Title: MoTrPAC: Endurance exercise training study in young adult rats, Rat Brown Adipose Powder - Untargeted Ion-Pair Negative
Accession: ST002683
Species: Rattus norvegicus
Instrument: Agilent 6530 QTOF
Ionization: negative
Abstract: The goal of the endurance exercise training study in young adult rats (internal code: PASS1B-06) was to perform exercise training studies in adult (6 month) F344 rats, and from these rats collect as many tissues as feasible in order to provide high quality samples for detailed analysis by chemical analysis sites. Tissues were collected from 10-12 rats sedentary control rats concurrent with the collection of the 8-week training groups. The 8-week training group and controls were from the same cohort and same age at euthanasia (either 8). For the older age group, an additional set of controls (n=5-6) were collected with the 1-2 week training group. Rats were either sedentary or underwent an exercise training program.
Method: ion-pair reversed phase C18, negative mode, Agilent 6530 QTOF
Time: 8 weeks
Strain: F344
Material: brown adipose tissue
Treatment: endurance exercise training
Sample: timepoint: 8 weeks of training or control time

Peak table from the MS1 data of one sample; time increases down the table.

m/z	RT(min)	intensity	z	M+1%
833.053	13.47	2.9e3	1	69
519.012	13.47	2.9e3	-	-
517.012	13.47	2.8e3	-	-
487.004	13.47	2.7e3	-	-
457.007	13.47	2.6e3	-	-
588.032	13.47	2.5e3	-	-
764.057	13.47	2.5e3	-	-
453.004	13.47	2.3e3	-	-
481.009	13.47	2.2e3	-	-
707.038	13.49	5.6e3	-	-
597.028	13.49	5.5e3	-	-
587.020	13.49	5.4e3	-	-
711.039	13.49	5.2e3	-	-
599.020	13.49	5.1e3	-	-
607.030	13.49	4.3e3	-	-
575.027	13.49	4.3e3	-	-
551.019	13.49	4.1e3	-	-
803.047	13.49	4.0e3	-	-
763.041	13.49	3.9e3	-	-
793.052	13.49	3.8e3	-	-
813.054	13.49	3.3e3	-	-
831.060	13.49	3.3e3	-	-
815.052	13.49	3.3e3	-	-
648.033	13.49	3.1e3	-	-
634.036	13.49	3.0e3	-	-
730.049	13.49	2.7e3	-	-
654.038	13.49	2.7e3	-	-
658.043	13.49	2.6e3	-	-
660.044	13.49	2.6e3	-	-
596.033	13.49	2.5e3	-	-
822.059	13.49	2.4e3	-	-
451.006	13.49	2.3e3	-	-
536.007	13.49	2.2e3	-	-
914.194	13.49	2.2e3	-	-
316.921	13.50	9.1e3	-	-
715.039	13.50	5.8e3	-	-
691.038	13.50	5.6e3	-	-
709.036	13.50	5.3e3	-	-
655.029	13.50	4.9e3	-	-
779.051	13.50	4.4e3	-	-
749.045	13.50	4.3e3	-	-
553.017	13.50	3.8e3	-	-
823.048	13.50	3.4e3	-	-
825.052	13.50	3.2e3	-	-
736.048	13.50	2.9e3	-	-
602.034	13.50	2.8e3	-	-
702.040	13.50	2.8e3	-	-
469.009	13.50	2.5e3	-	-
865.057	13.50	2.3e3	1	61
580.035	13.50	2.2e3	-	-
613.029	13.52	5.8e3	-	-
683.034	13.52	5.8e3	1	53
723.041	13.52	5.4e3	-	-
705.039	13.52	5.3e3	-	-
671.038	13.52	5.2e3	-	-
759.041	13.52	5.0e3	-	-
731.037	13.52	4.8e3	-	-
689.037	13.52	4.7e3	-	-
617.023	13.52	4.6e3	1	58
559.019	13.52	3.8e3	1	47
535.013	13.52	3.7e3	-	-
799.047	13.52	3.5e3	-	-
742.046	13.52	3.5e3	-	-
809.045	13.52	3.5e3	-	-
656.043	13.52	3.3e3	-	-
636.036	13.52	3.1e3	-	-
521.008	13.52	2.8e3	-	-
758.043	13.52	2.7e3	-	-
612.033	13.52	2.6e3	-	-
594.028	13.52	2.5e3	-	-
633.031	13.54	6.3e3	1	47
719.032	13.54	5.3e3	-	-
673.035	13.54	5.1e3	1	65
573.013	13.54	4.9e3	1	37
625.029	13.54	4.8e3	1	54
464.301	13.54	4.3e3	-	-
753.046	13.54	4.3e3	-	-
603.023	13.54	4.2e3	1	47
761.042	13.54	4.0e3	1	59
783.055	13.54	3.9e3	-	-
533.011	13.54	3.5e3	-	-
678.041	13.54	3.3e3	-	-
825.062	13.54	3.2e3	-	-
658.048	13.54	3.1e3	-	-
843.054	13.54	2.7e3	-	-
849.059	13.54	2.6e3	1	73
624.032	13.54	2.5e3	-	-
606.029	13.54	2.3e3	-	-
568.012	13.54	2.2e3	-	-
727.034	13.55	6.2e3	-	-
747.043	13.55	5.5e3	-	-
663.028	13.55	5.3e3	1	65
657.034	13.55	5.1e3	-	-
699.031	13.55	4.9e3	1	57
765.045	13.55	4.8e3	-	-
687.033	13.55	4.8e3	-	-
797.049	13.55	4.1e3	-	-
527.296	13.55	4.1e3	-	-
817.056	13.55	3.3e3	-	-
632.031	13.55	3.1e3	-	-
738.045	13.55	3.1e3	-	-
774.050	13.55	2.8e3	-	-
600.026	13.55	2.4e3	-	-
601.026	13.57	6.5e3	-	-
695.033	13.57	6.0e3	1	63
791.044	13.57	4.8e3	1	57
597.017	13.57	4.6e3	-	-
767.047	13.57	4.3e3	1	70
722.049	13.57	3.5e3	-	-
811.054	13.57	3.4e3	-	-
706.043	13.57	3.2e3	-	-
640.039	13.57	2.9e3	-	-
491.003	13.57	2.9e3	-	-
416.276	13.57	2.8e3	-	-
610.039	13.57	2.8e3	-	-
867.058	13.57	2.4e3	-	-
647.031	13.59	5.5e3	-	-
693.035	13.59	5.4e3	1	60
613.021	13.59	4.9e3	-	-
565.020	13.59	4.6e3	-	-
591.015	13.59	4.2e3	1	47
775.045	13.59	4.1e3	1	60
581.019	13.59	4.0e3	1	57
807.052	13.59	3.7e3	-	-
676.041	13.59	3.6e3	-	-
712.042	13.59	3.5e3	-	-
760.047	13.59	3.4e3	-	-
746.038	13.59	3.4e3	-	-
722.039	13.59	3.3e3	-	-
553.010	13.59	3.2e3	-	-
804.056	13.59	2.9e3	-	-
662.037	13.59	2.8e3	-	-
780.052	13.59	2.7e3	-	-
857.061	13.59	2.2e3	-	-
596.023	13.59	2.2e3	-	-
447.134	13.60	1.2e4	-	-
510.129	13.60	6.1e3	-	-
787.050	13.60	5.7e3	-	-
725.040	13.60	5.6e3	-	-
713.033	13.60	5.3e3	1	61
771.048	13.60	4.8e3	1	66
702.052	13.60	4.3e3	-	-
532.110	13.60	3.8e3	-	-
614.027	13.60	3.7e3	-	-
617.084	13.60	3.6e3	-	-
716.043	13.60	3.6e3	-	-
708.042	13.60	3.4e3	-	-
539.011	13.60	3.3e3	-	-
509.007	13.60	3.3e3	-	-
710.043	13.60	3.1e3	-	-
529.012	13.60	3.1e3	-	-
754.051	13.60	3.0e3	-	-
620.033	13.60	2.8e3	-	-
875.062	13.60	2.5e3	1	65
818.065	13.60	2.3e3	-	-
439.000	13.60	2.2e3	-	-
733.039	13.62	5.6e3	1	51
701.035	13.62	5.5e3	-	-
729.038	13.62	4.7e3	1	71
751.040	13.62	4.6e3	1	64
563.015	13.62	3.7e3	-	-
795.043	13.62	3.4e3	-	-
543.013	13.62	3.4e3	-	-
732.048	13.62	2.9e3	-	-
704.050	13.62	2.9e3	-	-
513.007	13.62	2.7e3	1	46
812.044	13.62	2.4e3	-	-
664.355	13.62	2.2e3	-	-
605.020	13.64	5.1e3	-	-
745.036	13.64	4.6e3	-	-
607.020	13.64	3.6e3	-	-
577.013	13.64	3.0e3	-	-
799.059	13.64	2.8e3	-	-
642.041	13.64	2.8e3	-	-
786.055	13.64	2.7e3	-	-
457.001	13.64	2.4e3	-	-
871.061	13.64	2.2e3	-	-
445.199	13.65	5.9e3	-	-
681.026	13.65	4.4e3	-	-
544.338	13.65	4.1e3	-	-
473.268	13.65	3.8e3	-	-
690.043	13.65	3.2e3	-	-
652.031	13.65	3.2e3	-	-
696.042	13.65	3.1e3	-	-
841.055	13.65	2.8e3	-	-
537.010	13.65	2.7e3	-	-
800.057	13.65	2.6e3	-	-
782.057	13.65	2.3e3	-	-
636.024	13.65	2.2e3	-	-
430.292	13.67	3.6e3	-	-
672.042	13.67	3.1e3	-	-
768.055	13.67	3.1e3	-	-
531.010	13.67	3.0e3	-	-
790.053	13.67	2.5e3	-	-
798.058	13.67	2.3e3	-	-
362.158	13.69	7.9e3	-	-
728.043	13.69	3.6e3	-	-
692.041	13.69	3.5e3	-	-
666.035	13.69	3.4e3	-	-
662.030	13.69	3.1e3	-	-
